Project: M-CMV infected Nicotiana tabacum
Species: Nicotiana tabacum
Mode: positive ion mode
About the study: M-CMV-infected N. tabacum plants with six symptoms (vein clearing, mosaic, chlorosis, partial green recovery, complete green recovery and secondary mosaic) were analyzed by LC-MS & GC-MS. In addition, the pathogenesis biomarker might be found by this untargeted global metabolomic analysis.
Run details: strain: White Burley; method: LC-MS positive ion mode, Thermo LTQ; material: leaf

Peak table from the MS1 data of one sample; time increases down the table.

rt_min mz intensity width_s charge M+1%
5.14 414.4 1.7e4 3 - -
5.14 207.2 1.7e4 5 - -
5.15 657.5 8.9e4 2 1 37
5.15 217.1 5.3e4 2 - -
5.15 239.2 5.0e4 2 - -
5.15 664.5 4.8e4 2 - -
5.15 335.4 4.6e4 2 - -
5.15 372.4 3.7e4 3 - -
5.15 656.6 3.0e4 7 - -
5.15 336.5 2.6e4 2 - -
5.15 256.3 2.3e4 4 - -
5.15 854.2 2.2e4 3 - -
5.15 965.9 2.2e4 4 - -
5.15 881.8 2.1e4 6 - -
5.15 352.3 1.9e4 9 - -
5.15 612.2 5.4e4 2 1 32
5.15 257.3 5.0e4 3 - -
5.15 417.3 4.4e4 2 - -
5.15 416.3 3.5e4 2 - -
5.15 673.6 2.5e4 5 - -
5.15 423.4 2.5e4 4 - -
5.15 419.2 1.9e4 3 - -
5.15 589.5 1.9e4 5 - -
5.15 242.2 1.9e4 3 - -
5.15 172.2 1.8e4 8 - -
5.15 792.2 1.8e4 5 - -
5.15 599.1 1.6e4 2 - -
5.16 639.6 4.6e4 3 - -
5.16 617.4 4.0e4 3 1 47
5.16 258.2 3.3e4 3 - -
5.16 418.2 3.2e4 2 - -
5.16 712.7 2.9e4 2 - -
5.16 513.3 2.0e4 6 - -
5.17 701.5 5.5e4 2 - -
5.17 713.4 4.8e4 2 1 51
5.17 702.5 4.1e4 3 - -
5.17 696.3 3.7e4 2 - -
5.17 160.4 2.9e4 3 - -
5.17 443.1 2.7e4 2 - -
5.17 880.8 2.6e4 5 - -
